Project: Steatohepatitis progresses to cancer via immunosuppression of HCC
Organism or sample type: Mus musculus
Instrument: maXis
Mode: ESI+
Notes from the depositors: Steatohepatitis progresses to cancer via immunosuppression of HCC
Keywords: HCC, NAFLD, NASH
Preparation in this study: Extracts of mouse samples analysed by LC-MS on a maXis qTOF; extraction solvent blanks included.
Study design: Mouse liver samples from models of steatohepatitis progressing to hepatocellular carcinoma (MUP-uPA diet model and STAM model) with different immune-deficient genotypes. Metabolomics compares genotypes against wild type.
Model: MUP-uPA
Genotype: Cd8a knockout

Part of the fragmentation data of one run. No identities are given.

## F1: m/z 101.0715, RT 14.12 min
Ion m/z,Abund (%)
100.0743,24
101.0718,100

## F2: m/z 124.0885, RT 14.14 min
Ion m/z,Abund (%)
83.0587,4
84.0558,2
124.0883,100

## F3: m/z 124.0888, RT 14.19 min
Ion m/z,Abund (%)
105.0704,3
106.0656,3
107.0645,2
124.0883,100

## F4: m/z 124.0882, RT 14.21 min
Ion m/z,Abund (%)
123.0919,10
124.0418,13
124.0604,4
124.0883,100

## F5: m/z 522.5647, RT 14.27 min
Ion m/z,Abund (%)
79.0522,4
109.1050,4
123.1199,3
161.1341,4
179.1356,3
239.2390,4
242.2840,4
266.2568,4
270.2763,9
305.2786,3
324.3351,3
341.3621,3
349.1921,7
436.4819,3
453.0176,4
464.3086,4
485.4712,2
497.9759,3
502.2691,3
503.4358,5
503.4879,8
504.4890,2
515.8750,3
519.3376,4
519.5131,4
520.3580,3
520.5616,9
520.7021,5
522.5618,100

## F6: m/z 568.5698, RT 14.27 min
Ion m/z,Abund (%)
133.0889,11
149.1347,8
150.0976,10
200.2003,9
227.1025,8
253.2827,11
266.2646,9
266.2868,8
267.2726,10
270.2770,9
282.2787,27
283.2838,40
284.3018,32
287.0732,19
300.2901,41
301.2958,12
302.3056,8
310.3126,8
313.3257,8
315.8138,10
327.3362,8
328.3217,10
519.9993,9
520.5852,11
521.6123,10
529.0225,8
548.5463,55
549.4515,8
549.5520,27
554.4855,9
565.4589,53
565.5806,9
566.4139,8
566.4562,35
566.5519,80
568.5737,100

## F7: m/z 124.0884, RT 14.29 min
Ion m/z,Abund (%)
122.9756,3
123.0954,6
123.9645,3
124.0423,11
124.0881,100

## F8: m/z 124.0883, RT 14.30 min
Ion m/z,Abund (%)
123.0953,11
123.9712,3
124.0399,15
124.0877,100

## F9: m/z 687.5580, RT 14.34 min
Ion m/z,Abund (%)
105.0442,3
115.0779,4
132.1006,3
149.0013,6
235.1635,2
262.1814,3
263.1622,4
336.3087,2
340.2762,5
343.2630,2
346.2344,3
357.3016,5
447.3835,2
451.3091,3
487.4243,4
564.4372,2
565.5357,4
616.4119,3
630.3983,2
633.4667,3
633.4907,3
638.1635,3
648.4595,4
649.4918,2
651.6236,5
666.5212,3
683.5568,2
684.5583,4
685.4223,7
685.4630,12
685.5089,12
685.5517,13
687.5520,100

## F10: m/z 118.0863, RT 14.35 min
Ion m/z,Abund (%)
116.9696,8
117.9605,6
118.0643,12
118.0886,100

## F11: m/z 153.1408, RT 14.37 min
Ion m/z,Abund (%)
111.0879,5
124.0873,5
135.9254,6
137.1135,4
153.1407,100

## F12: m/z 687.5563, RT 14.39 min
Ion m/z,Abund (%)
89.9664,2
109.1043,3
262.1252,2
277.1859,3
281.1576,2
286.1825,2
331.2618,2
348.3471,4
349.2508,3
361.3518,3
363.8864,5
447.3867,4
496.3502,3
522.5793,3
523.4313,2
548.4510,3
560.4798,3
563.3660,2
613.5101,2
622.4053,3
648.4492,2
683.5652,2
684.5395,5
685.1612,4
685.3914,3
685.4344,7
685.5297,12
685.5818,8
687.5585,100

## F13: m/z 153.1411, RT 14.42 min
Ion m/z,Abund (%)
152.0939,4
152.1163,19
153.0783,6
153.1165,18
153.1406,100

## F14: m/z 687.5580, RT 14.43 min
Ion m/z,Abund (%)
101.0980,2
118.0844,3
135.1167,3
149.0000,6
166.1581,2
183.0320,3
244.1815,4
247.8309,3
305.8755,3
316.2917,3
327.2892,2
347.3399,4
399.2625,3
447.3813,4
467.8063,3
500.0150,2
513.4222,2
545.3734,3
545.4135,3
553.4701,2
559.4698,5
575.3209,3
587.5064,3
613.5236,2
617.5339,3
629.3594,3
677.8679,3
680.1517,4
684.2074,2
684.5677,3
685.4406,5
685.5430,11
687.5551,100

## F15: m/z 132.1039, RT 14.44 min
Ion m/z,Abund (%)
86.0970,100
87.1005,11
111.0203,5
132.1034,66

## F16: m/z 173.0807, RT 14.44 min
Ion m/z,Abund (%)
113.0689,5
114.0398,8
173.0793,100

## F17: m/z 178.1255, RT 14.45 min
Ion m/z,Abund (%)
119.0461,8
135.9895,8
149.0820,9
178.1262,100

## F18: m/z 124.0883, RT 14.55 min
Ion m/z,Abund (%)
83.0623,1
107.0591,1
124.0885,100

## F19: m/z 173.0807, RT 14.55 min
Ion m/z,Abund (%)
114.0519,5
130.0613,9
151.9452,11
173.0811,100

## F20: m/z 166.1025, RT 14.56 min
Ion m/z,Abund (%)
83.0612,6
106.8944,7
107.0567,12
124.0888,95
125.0698,7
125.0910,10
126.1330,5
139.0831,9
148.0864,12
149.1366,13
166.1001,100

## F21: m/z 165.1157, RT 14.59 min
Ion m/z,Abund (%)
83.0601,6
107.0634,4
122.9401,4
123.0870,8
124.0913,25
125.0854,6
128.1088,3
148.0893,18
165.1182,100

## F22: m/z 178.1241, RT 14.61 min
Ion m/z,Abund (%)
91.0489,4
119.0469,11
120.0548,3
135.0936,3
137.1053,4
139.0874,4
178.1258,100

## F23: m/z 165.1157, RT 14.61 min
Ion m/z,Abund (%)
83.0592,9
106.0665,5
124.0882,22
125.0856,8
126.0845,4
140.1117,4
148.0622,3
148.0891,5
148.9361,3
165.1154,100

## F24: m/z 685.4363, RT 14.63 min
Ion m/z,Abund (%)
166.1349,1
226.9507,2
314.7127,1
324.8532,1
347.3410,2
439.2233,1
478.2151,1
487.4053,1
554.3544,1
609.4188,1
648.4757,1
659.4379,1
665.4669,1
666.2365,1
666.4750,2
668.1409,1
673.1279,1
683.5364,2
683.5799,2
685.4363,100

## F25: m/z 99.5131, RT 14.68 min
Ion m/z,Abund (%)
74.9323,5
79.0014,12
88.0047,75
97.0103,100
98.0035,4

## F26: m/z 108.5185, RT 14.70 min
Ion m/z,Abund (%)
87.0036,100
88.0055,38
89.0028,17
96.0082,62
97.0100,55
98.0152,45
98.8512,15
99.0141,19
106.0168,17

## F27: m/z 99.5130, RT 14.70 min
Ion m/z,Abund (%)
79.9962,4
87.0039,32
88.0039,44
89.0033,3
89.9993,5
96.0088,9
96.0410,5
97.0099,100
98.0092,13

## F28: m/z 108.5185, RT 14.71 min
Ion m/z,Abund (%)
77.0009,7
77.9986,5
87.0047,100
88.0054,6
89.0093,5
95.0101,7
95.0317,9
95.9756,6
96.0111,32
98.0126,49
101.0124,9
106.0170,6

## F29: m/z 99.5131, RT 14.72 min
Ion m/z,Abund (%)
87.0046,44
87.8611,6
87.9806,8
88.0051,100
89.0041,12
96.0116,41
97.0093,99
97.0959,7
98.0112,54

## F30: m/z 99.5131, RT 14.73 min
Ion m/z,Abund (%)
78.9996,9
82.0133,5
87.0048,61
88.0050,25
88.0256,11
89.0023,5
89.9437,4
96.0092,6
97.0098,100
98.0071,21

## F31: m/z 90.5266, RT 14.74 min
Ion m/z,Abund (%)
77.9993,5
79.0167,13
82.9431,4
87.0041,100
88.0052,30
88.0238,75
89.0007,6

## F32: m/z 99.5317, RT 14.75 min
Ion m/z,Abund (%)
76.9127,19
79.0154,16
82.9967,13
83.9980,25
87.0051,73
88.0060,23
88.0238,26
90.0085,10
92.0027,14
92.9481,11
96.0112,38
97.0108,100
97.0287,34
98.0076,42

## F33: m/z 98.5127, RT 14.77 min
Ion m/z,Abund (%)
79.0174,12
81.0309,7
86.0063,21
87.0049,81
88.0073,21
88.0237,23
90.9446,8
95.0144,13
96.0101,100
97.0087,38

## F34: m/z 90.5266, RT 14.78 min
Ion m/z,Abund (%)
77.9981,14
78.9971,7
79.0179,26
80.8953,5
86.9723,7
87.0046,100
87.1058,7
88.0042,32
88.0229,27

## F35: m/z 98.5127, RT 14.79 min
Ion m/z,Abund (%)
78.9991,8
87.0040,100
90.9469,18
95.0120,13
95.0313,6
96.0104,91
97.0098,16

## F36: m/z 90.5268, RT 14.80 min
Ion m/z,Abund (%)
77.9984,6
79.0194,4
81.9922,2
82.9942,2
86.9335,3
87.0048,100
87.1064,2
88.0034,2
88.0239,11

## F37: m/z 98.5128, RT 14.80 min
Ion m/z,Abund (%)
77.9990,14
87.0044,100
87.0245,4
88.0069,8
90.9477,7
95.0101,10
96.0099,71
97.0097,10

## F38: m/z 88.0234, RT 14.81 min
Ion m/z,Abund (%)
77.9979,100
82.0093,23
82.9950,13
84.0163,17
86.0080,86

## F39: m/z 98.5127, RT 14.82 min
Ion m/z,Abund (%)
77.9989,13
86.0063,7
87.0044,100
87.0453,4
88.0226,5
88.9513,1
89.0047,2
89.9405,2
90.0075,2
90.9472,4
95.0122,7
96.0109,69
97.0100,3

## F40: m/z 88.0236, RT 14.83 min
Ion m/z,Abund (%)
82.9937,16
85.9804,20
86.0070,100
